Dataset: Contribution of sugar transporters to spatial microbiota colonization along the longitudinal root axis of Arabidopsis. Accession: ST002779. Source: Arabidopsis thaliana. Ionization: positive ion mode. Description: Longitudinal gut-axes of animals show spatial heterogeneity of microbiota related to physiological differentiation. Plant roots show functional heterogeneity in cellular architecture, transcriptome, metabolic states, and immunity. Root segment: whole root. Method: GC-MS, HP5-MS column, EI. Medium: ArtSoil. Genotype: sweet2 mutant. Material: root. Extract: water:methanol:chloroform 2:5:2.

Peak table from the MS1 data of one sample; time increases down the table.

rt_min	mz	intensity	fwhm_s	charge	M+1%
12.13	244.1	5.8e3	2	-	-
12.13	259.1	4.6e3	2	-	-
12.13	146.1	3.4e3	3	-	-
12.13	141.0	2.5e3	2	-	-
12.18	100.0	2.4e4	2	-	-
12.18	363.2	2.2e4	2	1	32
12.18	133.0	1.9e4	2	-	-
12.18	258.1	1.6e4	2	-	-
12.18	131.0	1.3e4	3	-	-
12.18	245.2	1.0e4	1	-	-
12.18	140.0	9.5e3	2	-	-
12.18	221.0	8.7e3	2	1	25
12.18	274.1	8.1e3	2	-	-
12.18	174.1	7.8e3	2	-	-
12.18	72.1	7.8e3	3	-	-
12.18	114.0	6.6e3	2	-	-
12.18	101.0	5.9e3	2	-	-
12.18	205.0	5.1e3	2	-	-
12.18	85.0	4.6e3	2	-	-
12.18	203.1	4.5e3	2	-	-
12.18	321.1	4.4e3	2	-	-
12.18	214.0	4.3e3	2	-	-
12.18	112.0	3.5e3	2	-	-
12.18	172.0	3.2e3	2	-	-
12.18	61.0	3.0e3	3	-	-
12.18	99.0	2.9e3	2	-	-
12.18	155.1	2.8e3	3	-	-
12.18	275.0	2.6e3	2	-	-
12.18	260.0	2.5e3	2	-	-
12.18	149.0	2.1e4	2	1	13
12.18	204.1	2.0e4	2	-	-
12.18	320.1	8.4e3	2	-	-
12.18	132.0	7.0e3	2	-	-
12.18	117.0	5.7e3	3	-	-
12.18	113.0	5.2e3	2	-	-
12.18	202.1	5.2e3	2	-	-
12.18	116.0	3.8e3	2	-	-
12.18	86.0	2.8e3	3	-	-
12.18	189.0	2.8e3	3	-	-
12.18	190.1	2.6e3	2	-	-
12.18	119.0	2.6e3	3	-	-
12.19	217.1	9.4e3	2	-	-
12.20	201.0	3.5e3	2	-	-
12.20	146.1	6.4e3	3	-	-
12.22	98.0	2.7e3	2	-	-
12.22	193.0	5.9e3	2	-	-
12.22	267.1	1.2e4	2	1	31
12.22	223.1	9.4e3	1	1	23
12.22	282.1	3.2e3	2	-	-
12.23	262.1	1.1e4	2	1	24
12.27	146.1	3.0e3	2	-	-
12.27	266.1	6.6e3	2	-	-
12.27	91.0	4.1e3	2	-	-
12.27	204.0	2.8e3	3	-	-
12.28	100.0	1.4e4	2	-	-
12.28	61.0	3.4e3	3	-	-
12.28	221.0	2.8e3	3	-	-
12.28	96.1	3.3e3	2	-	-
12.28	281.0	2.6e3	5	-	-
12.30	146.2	2.6e3	1	-	-
12.32	180.0	2.5e3	2	-	-
12.33	132.0	5.0e3	2	-	-
12.33	214.1	4.8e3	2	-	-
12.33	215.1	4.8e3	2	-	-
12.33	142.0	4.2e3	2	-	-
12.33	206.1	2.6e3	3	-	-
12.33	231.1	2.3e4	2	1	22
12.33	303.2	2.1e4	1	1	32
12.33	218.1	1.7e4	2	1	21
12.33	172.0	1.2e4	2	-	-
12.33	100.1	1.2e4	2	-	-
12.33	114.0	9.9e3	2	-	-
12.33	141.0	7.4e3	2	-	-
12.33	202.1	6.6e3	2	-	-
12.33	115.0	5.6e3	2	-	-
12.33	420.2	5.5e3	2	1	36
12.33	116.0	4.8e3	2	-	-
12.33	191.0	4.4e3	6	-	-
12.33	405.2	3.2e3	2	1	40
12.33	301.1	3.2e3	2	-	-
12.33	200.0	2.9e3	2	-	-
12.34	213.1	1.0e4	2	-	-
12.34	133.0	6.8e3	3	-	-
12.34	203.1	3.7e3	2	-	-
12.34	330.1	3.5e3	2	-	-
12.34	205.1	3.5e3	2	-	-
12.34	331.1	2.7e3	2	-	-
12.34	163.1	2.7e3	2	-	-
12.34	173.0	2.7e3	2	-	-
12.34	217.1	1.5e4	2	-	-
12.34	204.1	1.2e4	2	-	-
12.34	333.1	4.7e3	2	1	30
12.35	229.0	2.6e3	2	-	-
12.35	174.1	1.5e4	2	1	21
12.35	197.1	3.3e3	2	-	-
12.37	285.0	3.2e3	2	-	-
12.37	397.2	6.8e3	2	1	32
12.37	377.1	5.3e3	2	1	27
12.38	117.0	1.3e4	2	-	-
12.38	132.0	6.3e3	2	-	-
12.38	129.0	5.3e3	4	-	-
12.39	257.2	1.4e4	2	1	25
12.39	145.0	2.7e3	2	-	-
12.41	210.9	3.7e3	3	1	20
12.44	214.1	2.7e3	2	-	-
12.46	189.0	3.4e3	5	-	-
12.47	326.0	2.8e3	3	-	-
12.48	271.0	3.6e3	2	1	24
12.49	577.2	2.7e3	2	1	59
12.50	326.9	1.4e4	2	1	35
12.50	205.0	5.5e3	2	-	-
12.50	359.0	4.8e3	2	1	24
12.50	415.0	1.9e4	2	1	39
12.50	267.0	1.6e4	2	1	26
12.50	384.9	7.6e3	2	-	-
12.50	341.0	5.6e3	4	-	-
12.50	339.0	5.2e3	2	-	-
12.50	324.9	4.9e3	2	-	-
12.50	399.0	4.7e3	2	-	-
12.50	231.1	4.1e3	2	-	-
12.50	265.0	3.6e3	2	-	-
12.50	385.9	3.5e3	2	-	-
12.50	192.9	3.0e3	3	-	-
12.50	145.0	2.7e3	2	-	-
12.50	248.9	2.7e3	2	-	-
12.50	207.0	1.2e4	3	1	24
12.50	191.0	5.4e3	4	-	-
12.50	489.1	4.2e3	2	-	-
12.50	246.0	3.6e3	2	-	-
12.50	250.9	2.5e3	2	-	-
12.50	473.0	2.5e3	2	1	44
12.51	245.1	1.2e4	2	-	-
12.55	217.1	7.3e3	3	-	-
12.57	243.1	2.7e3	2	-	-
12.64	275.1	3.4e3	2	-	-
12.65	245.1	9.4e3	3	-	-
12.65	342.1	2.6e3	1	-	-
12.66	156.0	2.8e3	3	-	-
12.67	129.0	8.5e3	2	-	-
12.67	84.0	5.2e3	2	-	-
12.67	171.0	5.0e3	3	-	-
12.67	98.0	4.6e3	2	-	-
12.67	61.0	4.3e3	2	-	-
12.67	199.0	4.1e3	2	-	-
12.67	99.1	3.7e3	2	-	-
12.67	140.1	3.3e3	1	-	-
12.67	261.1	3.0e3	2	-	-
12.67	333.1	2.4e4	2	1	34
12.67	115.1	2.2e4	2	-	-
12.67	348.2	2.1e4	2	1	36
12.67	215.1	2.0e4	2	-	-
12.67	130.0	1.9e4	3	-	-
12.67	217.1	1.9e4	4	-	-
12.67	243.1	1.8e4	2	-	-
12.67	114.1	1.7e4	2	-	-
12.67	118.1	1.6e4	2	-	-
12.67	216.1	1.6e4	2	-	-
12.67	204.1	1.6e4	2	-	-
12.67	134.0	1.5e4	4	-	-
12.67	203.1	1.4e4	2	-	-
12.67	259.1	1.4e4	2	-	-
12.67	72.1	1.3e4	2	-	-
12.67	128.0	1.3e4	2	-	-
12.67	172.0	1.3e4	2	-	-
12.67	144.0	1.2e4	2	-	-
12.67	316.1	9.6e3	2	-	-
12.67	169.0	8.3e3	2	-	-
12.67	305.1	8.2e3	2	1	29
12.67	214.1	8.1e3	2	-	-
12.67	244.1	8.0e3	2	-	-
12.67	101.0	7.9e3	2	-	-
12.67	102.0	7.8e3	2	-	-
12.67	146.1	7.7e3	3	-	-
12.67	191.0	6.7e3	2	-	-
12.67	174.0	6.5e3	2	-	-
12.67	125.0	5.6e3	2	-	-
12.67	242.1	5.2e3	2	-	-
12.67	229.1	5.2e3	2	-	-
12.67	221.1	5.1e3	4	-	-
12.67	205.1	4.8e3	3	-	-
12.67	70.0	4.7e3	2	-	-
12.67	158.0	4.2e3	2	-	-
12.67	90.0	4.0e3	2	-	-
12.67	363.1	4.0e3	2	1	33
12.67	86.0	4.0e3	2	-	-
12.67	135.0	3.7e3	3	-	-
12.67	206.0	3.7e3	2	-	-
12.67	170.0	3.5e3	2	-	-
12.67	201.1	2.8e3	3	-	-
12.67	113.0	2.8e3	2	-	-
12.67	200.0	2.5e3	2	-	-
12.67	103.0	1.6e4	3	1	15
12.67	246.1	6.3e3	3	-	-
12.67	260.1	5.3e3	2	-	-
12.67	336.1	4.3e3	2	-	-
12.67	119.0	4.1e3	2	-	-
12.67	173.0	4.1e3	2	-	-
12.67	262.1	3.9e3	2	-	-
12.67	317.1	3.7e3	2	-	-
12.67	145.0	3.3e3	2	-	-
12.67	163.0	2.7e3	2	-	-
12.67	85.0	2.5e3	3	-	-
12.68	408.2	5.7e3	2	1	43
12.68	154.0	3.0e3	3	-	-
12.68	155.0	2.5e3	5	-	-
12.68	271.0	7.3e3	1	1	26
12.68	307.1	6.4e3	3	1	33
12.68	347.1	2.7e3	2	-	-
12.74	97.0	2.5e3	3	-	-
12.75	174.1	3.8e3	2	-	-
12.82	189.1	8.1e3	2	-	-
12.82	307.1	2.2e4	2	1	31
12.82	205.1	5.1e3	2	-	-
12.82	277.1	5.0e3	2	-	-
12.82	160.1	4.0e3	2	-	-
12.82	191.0	3.2e3	4	-	-
12.82	233.1	3.0e3	2	-	-
12.83	187.1	4.2e3	2	-	-
12.83	169.1	3.7e3	2	-	-
12.83	303.1	2.7e3	2	-	-
12.84	204.1	6.7e3	3	-	-
12.85	83.1	9.5e3	2	-	-
12.86	131.0	1.2e4	3	-	-
12.86	84.0	9.7e3	2	-	-
12.86	90.1	8.0e3	2	-	-
12.86	230.1	4.0e3	2	-	-
12.86	158.0	8.4e3	2	-	-
12.86	229.1	7.8e3	2	-	-
12.86	289.1	3.6e3	2	-	-
12.86	139.0	3.4e3	3	-	-
12.86	257.0	2.6e3	2	-	-
12.86	243.1	5.1e3	2	-	-
12.86	258.1	2.7e3	3	-	-
12.86	140.0	2.7e3	2	-	-
12.88	220.1	3.1e3	2	-	-
12.90	166.0	8.0e3	2	-	-
12.90	183.1	9.8e3	2	-	-
12.90	255.1	5.7e3	2	1	29
12.90	224.1	5.2e3	2	-	-
12.90	181.0	5.1e3	2	-	-
12.90	86.0	3.9e3	2	-	-
12.90	197.1	3.7e3	2	-	-
12.90	240.0	3.1e3	2	-	-
12.90	239.1	2.8e3	2	-	-
12.90	85.1	2.4e4	2	-	-
12.90	232.1	1.6e4	2	1	27
12.90	157.1	1.6e4	2	-	-
12.90	109.1	1.2e4	2	-	-
12.90	117.0	1.1e4	2	-	-
12.90	211.0	9.2e3	2	1	26
12.90	216.1	9.1e3	2	-	-
12.90	72.1	8.8e3	2	-	-
12.90	188.1	8.3e3	2	-	-
12.90	98.0	8.2e3	2	-	-
12.90	218.1	8.0e3	2	-	-
12.90	316.1	7.1e3	2	1	35
12.90	144.0	7.0e3	2	-	-
12.90	110.0	5.8e3	2	-	-
12.90	114.0	5.5e3	2	-	-
12.90	301.1	5.4e3	2	1	29
12.90	99.0	4.9e3	2	-	-
12.90	169.0	4.5e3	2	-	-
12.90	172.0	4.1e3	2	-	-
12.90	202.0	3.9e3	2	-	-
12.90	80.0	3.3e3	2	-	-
12.90	118.0	3.0e3	3	-	-
12.90	226.1	3.0e3	2	-	-
12.90	82.0	2.8e3	2	-	-
12.90	283.0	2.7e3	2	-	-
12.91	273.1	5.8e3	2	-	-
12.91	219.1	3.7e3	3	-	-
12.91	203.0	3.0e3	2	-	-
12.91	101.0	3.7e3	3	-	-
12.91	165.1	3.6e3	2	-	-
12.91	190.0	3.3e3	2	-	-
12.91	145.1	5.8e3	2	-	-
12.91	205.1	2.8e3	2	-	-
12.92	129.0	2.2e4	2	-	-
12.92	292.2	1.9e4	2	1	28
12.92	221.1	9.2e3	2	-	-
12.92	288.1	6.0e3	1	1	33
12.92	272.1	3.2e3	2	-	-
12.92	243.1	3.1e3	2	-	-
12.92	89.0	3.1e3	3	-	-
12.92	245.1	2.6e3	3	-	-
12.92	275.1	1.7e4	2	1	24
12.92	306.1	8.0e3	1	-	-
12.92	307.1	3.8e3	2	-	-
12.92	261.1	3.5e3	2	1	26
12.92	244.1	3.4e3	2	-	-
12.96	81.0	3.1e3	3	-	-
12.96	189.0	8.7e3	2	-	-
12.96	97.1	2.4e4	2	-	-
12.96	160.0	1.4e4	2	-	-
12.96	231.1	1.1e4	2	-	-
12.96	143.0	5.2e3	2	-	-
12.96	123.1	4.7e3	2	-	-
12.96	82.1	4.3e3	2	-	-
12.96	111.1	3.7e3	2	-	-
12.96	227.0	3.5e3	2	-	-
12.96	180.2	3.5e3	2	-	-
12.96	220.1	3.1e3	2	-	-
12.96	96.1	2.6e3	3	-	-
12.96	138.1	2.6e3	2	-	-
12.97	102.1	2.2e4	2	-	-
12.97	74.1	1.4e4	2	-	-
12.97	100.0	1.2e4	2	-	-
12.97	133.0	8.5e3	2	-	-
12.97	259.0	8.5e3	2	-	-
12.97	144.1	7.9e3	2	-	-
12.97	115.1	7.4e3	2	-	-
12.97	321.1	6.6e3	2	1	32
12.97	146.1	6.5e3	3	-	-
12.97	99.1	5.9e3	2	-	-
12.97	83.1	5.3e3	2	-	-
12.97	162.1	4.8e3	2	-	-
12.97	154.1	4.4e3	2	-	-
12.97	98.1	4.4e3	2	-	-
12.97	88.0	3.6e3	2	-	-
12.97	168.0	3.6e3	2	-	-
12.97	183.1	3.4e3	2	-	-
12.97	161.1	3.3e3	2	-	-
12.97	137.1	3.1e3	2	-	-
12.97	260.1	2.9e3	2	-	-
12.97	95.0	2.9e3	2	-	-
12.97	233.1	2.5e3	3	-	-
12.97	241.0	2.5e3	3	-	-
12.97	362.2	2.5e4	2	1	33
12.97	128.1	1.7e4	2	-	-
12.97	218.1	1.2e4	2	-	-
12.97	258.1	1.0e4	2	-	-
12.97	232.1	7.4e3	2	-	-
12.97	257.1	7.2e3	2	-	-
12.97	142.1	6.3e3	2	-	-
12.97	245.1	5.9e3	3	-	-
12.97	191.0	5.5e3	2	-	-
12.97	219.1	5.4e3	3	-	-
12.97	132.0	4.1e3	3	-	-
12.97	114.0	3.8e3	2	-	-
12.97	179.1	3.7e3	2	-	-
12.97	167.0	3.3e3	2	-	-
12.97	140.0	3.1e3	2	-	-
12.97	243.0	2.8e3	3	-	-
12.97	68.0	2.7e3	2	-	-
12.97	204.0	4.3e3	3	-	-
12.99	345.1	4.2e3	2	-	-
12.99	255.1	3.8e3	2	-	-
12.99	309.1	2.5e3	2	-	-
13.01	307.1	4.4e3	2	1	32
13.01	319.1	3.5e3	3	-	-
13.02	114.0	6.0e3	2	-	-
13.02	113.1	7.4e3	2	-	-
13.02	86.0	3.6e3	3	-	-
13.03	272.1	3.6e3	4	-	-
13.03	116.0	4.1e3	3	-	-
13.04	191.1	2.4e4	1	1	19
13.04	129.0	2.3e4	2	-	-
13.04	189.1	1.8e4	1	-	-
13.04	103.0	1.3e4	2	-	-
13.04	133.0	1.1e4	2	-	-
13.04	143.0	8.6e3	2	1	17
13.04	243.1	8.5e3	2	-	-
13.04	117.0	7.9e3	2	-	-
13.04	161.0	5.9e3	2	1	17
13.04	101.0	5.6e3	2	-	-
13.04	171.0	5.5e3	2	-	-
13.04	190.1	4.9e3	2	-	-
13.04	142.0	4.5e3	2	-	-
13.04	81.0	3.6e3	2	-	-
13.04	273.1	2.9e3	2	1	30
13.04	155.0	5.0e3	2	-	-
13.04	245.1	3.7e3	2	-	-
13.04	317.1	3.4e3	1	-	-
13.04	332.1	2.9e3	2	-	-
13.04	115.0	4.2e3	3	-	-
13.05	244.1	5.7e3	2	-	-
13.05	170.0	3.1e3	2	-	-
13.05	362.1	3.0e3	2	-	-
13.05	128.1	9.4e3	2	-	-
13.06	242.2	5.7e3	3	-	-
13.07	281.0	7.2e3	2	1	32
13.08	221.1	2.2e4	2	1	27
13.08	207.0	1.0e4	2	1	23
13.08	295.1	9.2e3	2	1	29
13.08	369.1	4.4e3	2	-	-
13.08	341.0	4.0e3	2	1	31
13.09	173.0	4.3e3	2	-	-
13.09	157.0	3.3e3	5	-	-
13.09	269.1	5.2e3	2	1	29
13.09	180.0	2.7e3	2	-	-
13.13	197.1	4.6e3	4	-	-
13.18	416.2	2.9e3	2	-	-
13.22	299.0	3.8e3	2	1	24
13.25	99.0	3.0e3	2	-	-
13.25	87.0	2.8e3	2	-	-
13.25	190.1	2.5e4	2	-	-
13.25	139.1	2.5e4	2	-	-
13.25	304.1	2.3e4	2	-	-
13.25	230.1	1.8e4	2	-	-
13.25	200.1	1.6e4	1	-	-
